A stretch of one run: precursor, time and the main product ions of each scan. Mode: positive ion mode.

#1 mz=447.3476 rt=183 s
m_z = np.array([59.0642, 88.1132, 133.0836, 149.0317, 177.1107, 256.2975, 318.1985, 343.0017, 405.3171, 429.3008, 429.3665, 430.3401, 438.8378, 447.3504])
RelativeIntensity = np.array([43, 57, 64, 62, 82, 185, 130, 28, 51, 47, 39, 39, 379, 1000])

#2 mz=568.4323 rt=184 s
m_z = np.array([184.0712, 256.2988, 257.3000, 329.3077, 475.4044, 508.2240, 510.2693, 551.4250, 551.4542, 551.4730, 568.4268])
RelativeIntensity = np.array([11, 1000, 14, 23, 36, 14, 28, 37, 39, 24, 131])

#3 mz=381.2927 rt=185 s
m_z = np.array([102.1282, 103.0885, 103.1294, 256.3069, 260.9580, 319.2874, 321.2082, 325.2332, 335.1917, 336.3141, 336.3337, 363.3355, 364.3109, 381.2958])
RelativeIntensity = np.array([282, 47, 97, 60, 61, 45, 75, 60, 30, 38, 46, 36, 79, 1000])

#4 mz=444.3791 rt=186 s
m_z = np.array([59.0624, 185.1181, 309.2140, 310.2145, 311.3006, 328.2232, 345.2654, 384.2501, 409.2594, 427.2679, 427.2956, 427.3379, 427.3838, 444.3801])
RelativeIntensity = np.array([454, 26, 155, 314, 54, 35, 18, 87, 19, 20, 26, 33, 20, 1000])

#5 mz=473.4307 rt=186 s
m_z = np.array([59.0632, 88.1118, 256.3064, 301.1459, 361.1971, 413.2611, 413.2796, 414.2744, 414.2960, 455.3981])
RelativeIntensity = np.array([973, 1000, 134, 436, 119, 256, 170, 85, 341, 134])

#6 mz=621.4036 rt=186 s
m_z = np.array([57.0704, 71.0848, 121.0640, 169.0277, 177.1181, 247.2049, 256.2934, 291.2278, 335.2516, 549.8206, 549.8464, 612.8909, 613.3985, 621.4016])
RelativeIntensity = np.array([21, 30, 21, 28, 21, 29, 35, 32, 34, 62, 22, 1000, 31, 933])

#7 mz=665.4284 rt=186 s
m_z = np.array([71.0881, 121.0642, 205.0947, 256.2967, 291.2297, 291.2519, 593.8470, 641.3009, 648.4451, 653.3468, 654.8061, 656.9191, 657.4128, 665.4364])
RelativeIntensity = np.array([20, 14, 31, 26, 41, 16, 71, 14, 19, 38, 14, 736, 33, 1000])

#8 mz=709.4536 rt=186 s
m_z = np.array([85.1022, 121.0650, 169.0266, 184.0796, 247.2065, 291.2291, 319.1146, 362.3228, 365.0306, 566.2891, 649.4357, 651.3812, 700.9463, 700.9748])
RelativeIntensity = np.array([29, 34, 122, 92, 49, 107, 37, 40, 40, 99, 80, 53, 1000, 134])

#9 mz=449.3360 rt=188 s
m_z = np.array([59.0645, 104.9919, 137.0188, 213.1613, 315.2250, 367.2811, 375.2365, 389.2614, 389.3296, 389.3589, 414.3380, 449.3388])
RelativeIntensity = np.array([224, 76, 15, 13, 105, 1000, 48, 251, 13, 18, 14, 667])

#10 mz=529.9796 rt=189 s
m_z = np.array([58.0680, 140.1403, 417.2924, 473.8956, 473.9230, 529.9818])
RelativeIntensity = np.array([35, 120, 17, 18, 212, 1000])

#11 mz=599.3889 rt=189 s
m_z = np.array([220.1897, 221.1752, 247.2068, 291.2353, 313.1597, 335.2688, 466.1122, 527.8001, 539.1815, 590.8707, 590.9170, 591.3608, 591.3848, 599.3884])
RelativeIntensity = np.array([41, 74, 61, 66, 39, 61, 48, 64, 154, 723, 81, 141, 40, 1000])

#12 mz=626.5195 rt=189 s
m_z = np.array([89.0579, 256.2961, 282.1162, 301.1335, 301.1545, 301.2776, 329.3026, 359.3123, 431.3928, 433.4013, 609.3647, 609.4866, 609.5159, 626.5157])
RelativeIntensity = np.array([26, 60, 43, 30, 30, 116, 34, 38, 35, 47, 27, 96, 53, 1000])

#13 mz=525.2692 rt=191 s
m_z = np.array([177.1083, 213.0030, 256.2867, 256.3040, 391.2164, 405.2323, 464.9401, 465.2516, 490.2122, 508.4320, 525.2640])
RelativeIntensity = np.array([30, 79, 22, 11, 269, 374, 29, 1000, 10, 41, 97])

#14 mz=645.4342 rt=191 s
m_z = np.array([301.0843, 301.1410, 367.2771, 645.4307])
RelativeIntensity = np.array([22, 1000, 152, 244])

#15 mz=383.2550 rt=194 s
m_z = np.array([81.0719, 104.9953, 109.1038, 159.1167, 163.1406, 301.1420, 309.2055, 323.2258, 325.2980, 365.3178, 366.2279, 366.3336, 366.3689, 383.2544])
RelativeIntensity = np.array([33, 16, 17, 19, 17, 489, 53, 801, 33, 27, 16, 22, 24, 1000])

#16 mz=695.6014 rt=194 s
m_z = np.array([329.2399, 350.2945, 350.3167, 351.3067, 407.8533, 580.5135, 580.5406, 580.5688, 686.9405, 686.9593, 695.6026])
RelativeIntensity = np.array([11, 39, 21, 1000, 12, 28, 101, 11, 29, 14, 469])

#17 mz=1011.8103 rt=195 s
m_z = np.array([309.2133, 383.2515, 401.2557, 635.4831, 653.4815, 653.5245, 667.5150, 667.5869, 727.5384, 1011.8109])
RelativeIntensity = np.array([35, 18, 10, 12, 10, 14, 907, 10, 117, 1000])

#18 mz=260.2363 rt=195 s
m_z = np.array([98.9766, 132.0754, 133.0880, 140.0007, 146.0936, 147.1049, 158.9970, 159.0342, 160.1135, 177.0655, 200.0261, 200.0571, 219.0542, 260.2361])
RelativeIntensity = np.array([349, 19, 26, 97, 20, 57, 142, 84, 20, 42, 23, 27, 28, 1000])

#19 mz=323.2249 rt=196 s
m_z = np.array([119.0892, 125.0962, 197.0848, 197.1279, 222.1175, 262.9807, 265.2544, 281.1733, 281.2038, 288.1562, 305.2446, 305.2617, 306.2615, 323.2251])
RelativeIntensity = np.array([7, 5, 10, 9, 7, 36, 7, 7, 11, 9, 12, 17, 6, 1000])

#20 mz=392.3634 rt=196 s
m_z = np.array([59.0629, 71.0873, 113.1325, 149.0234, 150.0263, 167.0340, 168.0361, 234.2041, 262.1515, 279.1599, 280.1621, 322.3130, 351.3096, 392.3580])
RelativeIntensity = np.array([63, 28, 22, 1000, 497, 133, 58, 25, 23, 51, 74, 52, 90, 118])

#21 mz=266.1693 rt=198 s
m_z = np.array([55.0599, 112.0756, 123.0828, 148.0727, 149.0259, 149.0305, 150.0275, 152.1042, 173.1126, 181.1235, 182.0850, 231.1236, 248.1547, 249.1328])
RelativeIntensity = np.array([124, 176, 369, 68, 464, 135, 1000, 137, 219, 224, 150, 253, 87, 175])

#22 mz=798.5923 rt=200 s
m_z = np.array([149.0223, 167.0336, 220.1669, 221.1746, 250.1785, 266.1736, 279.1605, 362.2931, 362.3087, 391.2838, 408.3063, 413.2614, 738.4798, 798.5834])
RelativeIntensity = np.array([194, 62, 28, 133, 99, 60, 69, 26, 36, 1000, 306, 222, 38, 740])

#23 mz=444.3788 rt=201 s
m_z = np.array([59.0628, 175.0185, 185.1123, 185.1254, 309.2087, 310.2001, 310.2130, 315.2533, 324.2211, 324.2344, 384.2549, 409.3263, 427.3802, 444.3811])
RelativeIntensity = np.array([327, 7, 22, 15, 16, 11, 47, 41, 9, 19, 17, 21, 186, 1000])

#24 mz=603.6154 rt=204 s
m_z = np.array([270.3159, 271.3287, 603.6211])
RelativeIntensity = np.array([1000, 12, 377])

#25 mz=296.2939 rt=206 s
m_z = np.array([121.0287, 149.0233, 205.0860, 279.1597, 296.2957])
RelativeIntensity = np.array([25, 1000, 199, 248, 118])

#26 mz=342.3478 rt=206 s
m_z = np.array([59.0626, 99.0083, 100.0121, 117.0181, 118.0178, 229.1423, 230.1525, 282.3120, 284.2923, 300.1796, 301.1410, 324.3296, 324.3590, 325.3117])
RelativeIntensity = np.array([228, 113, 28, 89, 21, 18, 32, 34, 234, 18, 1000, 50, 81, 30])

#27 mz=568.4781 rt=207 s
m_z = np.array([89.0594, 133.0865, 221.1476, 270.3205, 284.2937, 285.1666, 285.2981, 285.3326, 313.3082, 327.2104, 357.3432, 551.4552, 566.6622, 568.4783])
RelativeIntensity = np.array([23, 20, 16, 16, 1000, 82, 827, 12, 20, 28, 15, 256, 13, 736])

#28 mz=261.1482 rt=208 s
m_z = np.array([98.9786, 139.9996, 141.0048, 158.9962, 159.0289, 160.0032, 160.0342, 163.1147, 201.0293, 214.9288, 244.1503, 261.1489])
RelativeIntensity = np.array([1000, 164, 185, 370, 343, 394, 306, 177, 49, 101, 270, 627])

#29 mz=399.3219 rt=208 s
m_z = np.array([59.0624, 88.1152, 175.0162, 199.0750, 232.8965, 256.9648, 299.1606, 312.3320, 317.1130, 338.9706, 381.3232, 382.3289, 382.3741, 399.3188])
RelativeIntensity = np.array([347, 170, 656, 211, 102, 234, 288, 235, 400, 322, 253, 98, 358, 1000])

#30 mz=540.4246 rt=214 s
m_z = np.array([165.0887, 191.1064, 207.1036, 211.1001, 235.0960, 253.1067, 271.1190, 385.2915, 480.2837, 505.3799, 523.3555, 523.3975, 523.4587, 540.4302])
RelativeIntensity = np.array([126, 180, 48, 60, 153, 300, 99, 114, 88, 68, 53, 633, 122, 1000])

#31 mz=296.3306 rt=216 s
m_z = np.array([55.0572, 57.0738, 69.0710, 83.0880, 97.1007, 111.1158, 121.0268, 149.0233, 205.0856, 279.1581, 296.3312])
RelativeIntensity = np.array([10, 10, 12, 15, 12, 8, 25, 735, 136, 143, 1000])

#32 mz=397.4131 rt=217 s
m_z = np.array([59.0602, 88.0750, 88.1129, 114.0893, 155.0320, 173.0412, 198.1875, 285.1656, 296.2110, 298.3146, 323.2204, 337.2726, 380.3253, 397.4183])
RelativeIntensity = np.array([26, 37, 1000, 30, 171, 253, 72, 250, 73, 86, 36, 73, 33, 329])

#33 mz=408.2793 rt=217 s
m_z = np.array([57.0733, 71.0880, 98.9758, 113.1325, 121.0292, 149.0233, 167.0331, 261.1486, 279.1568, 346.2434, 346.2617, 348.2584, 391.2844, 408.2799])
RelativeIntensity = np.array([29, 37, 16, 34, 13, 1000, 162, 27, 108, 31, 10, 325, 625, 535])

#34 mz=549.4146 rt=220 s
m_z = np.array([89.0608, 133.0858, 177.1120, 221.1386, 270.3149, 271.3186, 317.1049, 341.3404, 406.2502, 414.7610, 489.2520, 532.3902, 540.9022, 549.4163])
RelativeIntensity = np.array([37, 57, 39, 22, 113, 123, 33, 17, 27, 23, 82, 19, 309, 1000])

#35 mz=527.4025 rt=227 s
m_z = np.array([57.0672, 59.0693, 133.0841, 133.0961, 384.2287, 392.7623, 398.3809, 467.2155, 469.4576, 518.8885, 527.3973])
RelativeIntensity = np.array([15, 8, 65, 23, 40, 121, 81, 44, 88, 530, 1000])

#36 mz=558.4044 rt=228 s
m_z = np.array([88.1132, 102.1278, 358.3094, 523.4764, 558.4039])
RelativeIntensity = np.array([23, 256, 30, 73, 1000])

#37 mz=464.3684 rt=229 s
m_z = np.array([74.0978, 88.1146, 102.1297, 171.1385, 279.1294, 343.0181, 391.2890, 404.3182, 404.3540, 423.3163, 429.1013, 429.3893, 447.3051, 464.3745])
RelativeIntensity = np.array([424, 28, 10, 12, 14, 12, 11, 13, 76, 44, 10, 13, 17, 1000])

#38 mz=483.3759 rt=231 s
m_z = np.array([59.0636, 71.0900, 133.0881, 177.1066, 199.1215, 265.1647, 340.2136, 348.7286, 358.3166, 377.8169, 423.2808, 466.3577, 474.8567, 483.3712])
RelativeIntensity = np.array([40, 27, 31, 34, 31, 35, 90, 34, 27, 28, 37, 93, 356, 1000])

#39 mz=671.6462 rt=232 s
m_z = np.array([109.0987, 240.2311, 254.2435, 280.0956, 301.1356, 301.2918, 319.2928, 319.3110, 336.1322, 336.3240, 393.2988, 393.3883, 654.3716, 671.6467])
RelativeIntensity = np.array([47, 49, 31, 32, 105, 144, 261, 67, 47, 956, 755, 38, 49, 1000])

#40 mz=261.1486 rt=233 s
m_z = np.array([54.9875, 88.1136, 98.9749, 99.9756, 140.0033, 144.9250, 159.0025, 160.0099, 160.0346, 177.0728, 202.1010, 220.0928, 226.2029, 244.2016])
RelativeIntensity = np.array([93, 156, 1000, 125, 222, 100, 735, 237, 263, 111, 177, 123, 125, 65])

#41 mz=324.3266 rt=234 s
m_z = np.array([84.0852, 139.0115, 149.0216, 156.1438, 181.0607, 205.0823, 223.1072, 240.1404, 241.1125, 242.2444, 279.1606, 282.1807, 307.2524, 324.3261])
RelativeIntensity = np.array([10, 12, 106, 6, 7, 52, 40, 8, 8, 14, 128, 31, 11, 1000])

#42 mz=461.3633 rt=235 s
m_z = np.array([59.0625, 71.0615, 133.0826, 149.0636, 177.1128, 265.1575, 301.1302, 400.9790, 401.2665, 426.3420, 444.3220, 452.8462, 459.2835, 461.3692])
RelativeIntensity = np.array([53, 277, 120, 41, 110, 36, 38, 44, 111, 46, 62, 575, 119, 1000])

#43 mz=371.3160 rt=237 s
m_z = np.array([59.0635, 71.0878, 83.0511, 101.0614, 111.0436, 129.0539, 147.0660, 241.1812, 259.1874, 353.2790, 353.4003, 354.3400, 354.3644, 371.3185])
RelativeIntensity = np.array([194, 45, 55, 130, 198, 691, 191, 154, 241, 55, 215, 82, 55, 1000])

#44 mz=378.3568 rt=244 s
m_z = np.array([59.0627, 100.1128, 125.0582, 149.0222, 217.0498, 254.2807, 257.9695, 262.0551, 284.3299, 336.1820, 342.3851, 343.2867, 360.3302, 361.3454])
RelativeIntensity = np.array([174, 239, 60, 88, 95, 184, 104, 82, 1000, 53, 100, 53, 61, 55])

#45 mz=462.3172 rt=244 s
m_z = np.array([59.0638, 71.0578, 277.1266, 284.3249, 341.0075, 341.0342, 389.2470, 427.2993, 429.0786, 429.0968, 445.1154, 445.3139, 445.3899, 462.3161])
RelativeIntensity = np.array([253, 108, 562, 386, 135, 322, 145, 152, 114, 133, 348, 155, 116, 1000])

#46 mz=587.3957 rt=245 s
m_z = np.array([59.0605, 59.0675, 284.3154, 284.3222, 284.3360, 285.3306, 412.3303, 467.1316, 509.3399, 527.2112, 527.2679, 527.2842, 552.5272, 569.3042])
RelativeIntensity = np.array([77, 197, 94, 362, 1000, 592, 169, 135, 47, 48, 96, 48, 49, 50])

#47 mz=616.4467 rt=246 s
m_z = np.array([88.1101, 149.0193, 279.1608, 282.3150, 284.3310, 286.3425, 338.3371, 338.3528, 338.3769, 411.3372, 453.3606, 581.4670, 599.3923, 616.4526])
RelativeIntensity = np.array([49, 18, 16, 16, 295, 25, 105, 20, 102, 19, 50, 28, 98, 1000])

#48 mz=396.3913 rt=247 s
m_z = np.array([59.0623, 111.1176, 118.1223, 137.1062, 284.3295, 285.3239, 295.1838, 337.2746, 338.3410, 340.3216, 369.3954, 378.1409, 378.3481])
RelativeIntensity = np.array([126, 15, 42, 33, 180, 18, 66, 13, 1000, 39, 13, 14, 20])

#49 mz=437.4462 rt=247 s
m_z = np.array([58.0671, 88.1119, 140.1423, 149.0250, 217.0526, 261.0442, 279.0645, 284.3312, 324.3264, 364.3569, 377.1245, 377.2867, 392.2883, 437.4465])
RelativeIntensity = np.array([16, 17, 65, 23, 36, 27, 18, 21, 125, 33, 166, 18, 93, 1000])

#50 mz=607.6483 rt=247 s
m_z = np.array([184.0710, 284.3282, 285.3330, 324.3215, 607.6476])
RelativeIntensity = np.array([41, 1000, 37, 102, 129])

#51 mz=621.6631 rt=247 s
m_z = np.array([284.3305, 338.3417, 621.6654])
RelativeIntensity = np.array([880, 1000, 356])

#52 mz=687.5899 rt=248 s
m_z = np.array([149.0240, 150.0278, 167.0342, 205.0863, 206.0905, 279.1586, 280.1657, 284.3311, 285.3361, 391.2823, 392.2875, 571.3943, 627.3807, 687.5854])
RelativeIntensity = np.array([78, 29, 15, 22, 14, 85, 51, 1000, 15, 139, 217, 15, 13, 634])

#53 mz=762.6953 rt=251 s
m_z = np.array([184.0735, 284.3315, 413.2659, 479.3734, 577.5124, 745.4683, 762.6985])
RelativeIntensity = np.array([55, 1000, 25, 34, 73, 13, 818])

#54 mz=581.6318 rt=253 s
m_z = np.array([104.1074, 184.0731, 185.0778, 284.3307, 302.1460, 398.3667, 504.3572, 563.4292, 581.6327])
RelativeIntensity = np.array([155, 804, 163, 1000, 38, 45, 40, 598, 71])

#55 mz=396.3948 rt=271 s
m_z = np.array([59.0629, 135.1162, 303.3053, 321.3163, 338.3423, 396.3920])
RelativeIntensity = np.array([1000, 11, 18, 23, 222, 870])

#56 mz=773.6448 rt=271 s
m_z = np.array([184.0740, 376.2881, 436.3086, 495.2968, 773.6387])
RelativeIntensity = np.array([30, 120, 1000, 34, 915])

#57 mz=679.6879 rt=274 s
m_z = np.array([304.3060, 305.3099, 322.3213, 323.3211, 324.3239, 338.3415, 339.3448, 340.3472, 341.0941, 341.3513, 342.0983, 342.3436, 354.4032, 679.6876])
RelativeIntensity = np.array([22, 28, 45, 57, 59, 126, 454, 737, 47, 551, 48, 295, 21, 1000])

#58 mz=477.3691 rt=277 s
m_z = np.array([59.0625, 252.0783, 308.1375, 335.1871, 361.0883, 364.2032, 365.1927, 376.2958, 417.1384, 417.1610, 417.2506, 421.2721, 436.3174, 460.2844])
RelativeIntensity = np.array([801, 255, 376, 274, 326, 409, 573, 852, 219, 481, 481, 439, 1000, 276])

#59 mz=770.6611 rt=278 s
m_z = np.array([296.3302, 297.3315, 298.3120, 298.3458, 361.1928, 362.1888, 417.2536, 418.2495, 473.3191, 474.3190, 475.3248, 491.3484, 492.3404, 770.6561])
RelativeIntensity = np.array([27, 24, 21, 398, 61, 11, 68, 15, 207, 60, 107, 15, 25, 1000])

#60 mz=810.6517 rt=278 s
m_z = np.array([305.1299, 338.3789, 361.1924, 417.2541, 473.3179, 810.6514])
RelativeIntensity = np.array([17, 56, 164, 287, 1000, 551])

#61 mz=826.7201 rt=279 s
m_z = np.array([353.3028, 354.4083, 391.2835, 419.3116, 473.3226, 826.7188])
RelativeIntensity = np.array([12, 1000, 33, 14, 21, 654])

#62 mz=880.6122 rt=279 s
m_z = np.array([361.1939, 385.2764, 417.2557, 473.3175, 490.3439, 695.5028])
RelativeIntensity = np.array([17, 16, 41, 417, 92, 1000])

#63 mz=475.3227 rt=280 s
m_z = np.array([57.0711, 249.0646, 249.0762, 250.0703, 251.0703, 305.1285, 306.1315, 307.1344, 361.1912, 362.1960, 363.1975, 418.2569, 419.2622, 475.3235])
RelativeIntensity = np.array([9, 17, 20, 50, 52, 47, 92, 102, 37, 246, 343, 87, 321, 1000])

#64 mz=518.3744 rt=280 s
m_z = np.array([159.0675, 180.9805, 249.0643, 305.1288, 360.3210, 361.1916, 381.3043, 381.3210, 417.2564, 441.3195, 458.3199, 473.3210, 483.3673, 518.3747])
RelativeIntensity = np.array([29, 42, 35, 102, 88, 506, 40, 12, 460, 15, 13, 759, 17, 1000])

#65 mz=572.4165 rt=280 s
m_z = np.array([99.0899, 100.1127, 361.1861, 361.2043, 414.2634, 414.3008, 417.2501, 417.2637, 473.2948, 473.3301, 510.2441])
RelativeIntensity = np.array([115, 1000, 219, 219, 783, 235, 393, 314, 335, 669, 434])

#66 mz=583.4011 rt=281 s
m_z = np.array([111.0931, 270.3096, 271.3158, 272.3264, 338.3377, 383.3153, 414.3453, 432.3321, 523.2947, 583.4033])
RelativeIntensity = np.array([983, 693, 1000, 449, 46, 49, 103, 210, 173, 923])

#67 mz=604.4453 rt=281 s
m_z = np.array([131.1669, 132.1391, 149.0262, 267.0266, 270.3233, 279.1649, 326.2899, 326.3272, 326.3467, 326.3767, 413.2844, 568.2044, 587.4495, 604.4507])
RelativeIntensity = np.array([25, 405, 52, 27, 27, 68, 277, 29, 68, 258, 33, 39, 26, 1000])

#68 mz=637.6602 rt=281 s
m_z = np.array([223.0486, 279.1155, 312.3215, 312.3377, 326.3438, 335.1774, 352.2551, 509.1816, 509.2042, 565.2513, 602.4764, 620.4987, 621.3099, 637.6642])
RelativeIntensity = np.array([28, 26, 41, 27, 372, 24, 49, 87, 40, 169, 24, 139, 1000, 114])

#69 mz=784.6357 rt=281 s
m_z = np.array([184.0735, 305.1359, 312.3206, 312.3679, 361.1938, 393.2953, 394.3076, 413.2743, 414.2591, 417.2549, 473.3171, 489.3167, 595.4887, 784.6321])
RelativeIntensity = np.array([19, 21, 24, 32, 237, 18, 29, 15, 18, 324, 1000, 32, 15, 742])

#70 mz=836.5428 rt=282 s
m_z = np.array([337.2737, 361.2738, 364.3962, 385.2718, 647.5054, 651.5327, 783.4845, 783.5166, 801.5040, 801.5343, 801.5630, 819.5238, 819.5613, 836.5508])
RelativeIntensity = np.array([1000, 662, 44, 611, 27, 30, 19, 22, 197, 115, 22, 469, 19, 939])

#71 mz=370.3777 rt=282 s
m_z = np.array([59.0626, 88.1077, 173.1234, 201.9524, 227.1210, 282.3148, 310.3156, 312.3251, 312.3426, 352.3571, 352.3883, 352.4069, 353.1984, 353.3430])
RelativeIntensity = np.array([1000, 35, 19, 20, 42, 122, 50, 343, 87, 208, 57, 26, 35, 156])

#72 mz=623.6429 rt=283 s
m_z = np.array([223.0499, 270.3130, 280.1221, 312.3241, 335.1734, 336.1789, 454.1253, 455.1362, 510.1911, 511.1888, 566.2466, 567.2551, 606.4863, 623.6508])
RelativeIntensity = np.array([103, 128, 165, 1000, 134, 116, 157, 193, 412, 839, 216, 720, 125, 425])

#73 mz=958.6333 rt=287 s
m_z = np.array([337.3351, 338.3401, 338.3755, 509.1842, 621.3094, 621.3418, 680.4677, 680.4788, 898.4116, 898.5030, 905.5352, 922.4537, 958.6470])
RelativeIntensity = np.array([43, 43, 254, 149, 1000, 39, 76, 30, 70, 70, 53, 230, 836])

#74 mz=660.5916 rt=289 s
m_z = np.array([184.0727, 270.3144, 382.4405, 660.5941])
RelativeIntensity = np.array([118, 1000, 11, 162])

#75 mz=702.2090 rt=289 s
m_z = np.array([184.0693, 223.0628, 267.0062, 281.0536, 284.3304, 312.3268, 341.0131, 355.0714, 371.0908, 371.1084, 429.0880, 445.1229, 667.1602, 702.2141])
RelativeIntensity = np.array([116, 85, 85, 95, 91, 688, 70, 443, 165, 247, 268, 259, 86, 1000])

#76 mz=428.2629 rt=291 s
m_z = np.array([88.1146, 102.1259, 103.1320, 187.0109, 301.1419, 327.3425, 355.3669, 379.3476, 410.4170, 410.4350, 410.4508, 411.4012, 411.4141, 428.2636])
RelativeIntensity = np.array([118, 151, 47, 87, 37, 111, 53, 55, 158, 65, 72, 43, 43, 1000])

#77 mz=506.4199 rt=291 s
m_z = np.array([88.1121, 116.0249, 116.0801, 355.1692, 377.1848, 377.2078, 433.2539, 489.2874, 489.3145, 489.3498, 506.4177])
RelativeIntensity = np.array([977, 44, 22, 77, 188, 59, 106, 45, 338, 45, 1000])

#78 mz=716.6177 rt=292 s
m_z = np.array([147.1117, 149.0241, 167.0437, 280.2676, 298.3468, 317.1222, 326.2888, 326.3405, 326.3789, 391.2920, 467.3655, 601.5348, 681.4733, 716.6102])
RelativeIntensity = np.array([35, 227, 37, 60, 166, 38, 39, 1000, 903, 419, 108, 122, 37, 742])

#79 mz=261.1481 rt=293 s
m_z = np.array([93.0745, 98.9772, 99.9778, 100.9774, 140.0035, 141.0026, 158.9956, 160.0009, 170.1091, 200.0532, 201.0691, 243.1412])
RelativeIntensity = np.array([69, 1000, 216, 36, 255, 165, 227, 91, 188, 153, 408, 225])

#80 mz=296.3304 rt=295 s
m_z = np.array([121.0289, 149.0232, 205.0848, 279.1582, 296.3293])
RelativeIntensity = np.array([29, 1000, 167, 154, 182])

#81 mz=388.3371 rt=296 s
m_z = np.array([55.0582, 101.0572, 111.0450, 129.0546, 147.0661, 241.1770, 259.1913, 318.2781, 353.2921, 353.3466, 371.2084, 371.2417, 371.3134, 371.3545])
RelativeIntensity = np.array([38, 67, 125, 512, 151, 175, 244, 35, 55, 37, 75, 69, 1000, 99])

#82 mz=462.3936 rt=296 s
m_z = np.array([147.0597, 254.2826, 270.3160, 271.3193, 296.2926, 341.0040, 341.0272, 427.4035, 429.0909, 444.3826, 445.1198, 445.3885, 445.4148, 462.3986])
RelativeIntensity = np.array([23, 311, 29, 22, 87, 22, 68, 55, 98, 635, 136, 37, 37, 1000])

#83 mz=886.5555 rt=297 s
m_z = np.array([143.0809, 385.2742, 387.2901, 626.5161, 697.4861, 697.5346, 697.5551, 828.5167, 833.4764, 833.5106, 851.5120, 851.5515, 869.5381, 886.5525])
RelativeIntensity = np.array([27, 977, 1000, 50, 19, 14, 14, 31, 16, 39, 145, 35, 481, 766])

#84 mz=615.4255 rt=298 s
m_z = np.array([87.0572, 129.1028, 129.1315, 149.0620, 335.1101, 337.1505, 564.3375, 597.4370, 615.4312])
RelativeIntensity = np.array([181, 438, 82, 10, 44, 59, 57, 59, 1000])

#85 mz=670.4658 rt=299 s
m_z = np.array([85.1038, 89.1148, 105.0691, 135.0784, 184.1766, 301.1417, 397.2679, 481.3871, 495.4141, 519.3644, 625.3961, 653.3506, 653.4288, 670.4626])
RelativeIntensity = np.array([19, 6, 31, 16, 37, 58, 20, 44, 45, 46, 59, 77, 34, 1000])

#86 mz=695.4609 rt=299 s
m_z = np.array([71.0601, 303.2865, 417.3885, 579.5115, 580.5385, 597.4611, 608.4546, 659.3738, 677.3738, 695.4599])
RelativeIntensity = np.array([66, 16, 22, 17, 808, 26, 43, 45, 37, 1000])

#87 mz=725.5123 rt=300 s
m_z = np.array([101.1082, 184.0745, 335.1266, 335.1786, 413.2617, 447.3458, 447.3720, 533.5040, 563.5113, 665.2236, 708.6462, 725.5130])
RelativeIntensity = np.array([18, 9, 310, 28, 278, 40, 24, 9, 18, 10, 41, 1000])

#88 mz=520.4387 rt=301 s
m_z = np.array([88.1145, 102.1266, 251.0343, 251.0506, 307.1176, 335.1441, 363.1735, 391.1924, 391.2057, 419.2383, 447.2654, 503.2870, 503.3229, 520.4311])
RelativeIntensity = np.array([80, 87, 44, 55, 79, 76, 167, 77, 198, 57, 317, 62, 1000, 211])

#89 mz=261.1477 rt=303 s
m_z = np.array([98.9761, 99.0036, 99.9780, 99.9877, 139.9993, 141.0045, 158.9942, 159.0366, 160.0072, 160.0332, 200.0260, 200.0556, 244.1162, 261.1490])
RelativeIntensity = np.array([1000, 72, 264, 73, 215, 65, 274, 229, 275, 413, 154, 231, 170, 59])

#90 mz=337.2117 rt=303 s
m_z = np.array([57.0708, 59.0634, 71.0919, 81.0702, 83.0849, 85.1022, 95.0898, 109.1045, 123.1150, 254.1479, 267.2679, 279.0891, 319.3267, 337.2135])
RelativeIntensity = np.array([18, 1000, 14, 25, 20, 23, 28, 24, 13, 27, 37, 27, 37, 609])

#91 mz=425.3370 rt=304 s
m_z = np.array([59.0635, 88.1122, 135.1179, 137.1307, 283.3241, 313.1921, 327.3389, 338.3443, 364.9823, 365.1091, 369.2538, 407.3633, 408.3753, 425.3387])
RelativeIntensity = np.array([42, 78, 31, 32, 85, 36, 61, 143, 26, 52, 39, 82, 123, 1000])

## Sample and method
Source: Mus musculus
Strain: C57BL/6
Treatment: control diet
Time: 24 weeks of age
Material: dorsal root ganglia
Project: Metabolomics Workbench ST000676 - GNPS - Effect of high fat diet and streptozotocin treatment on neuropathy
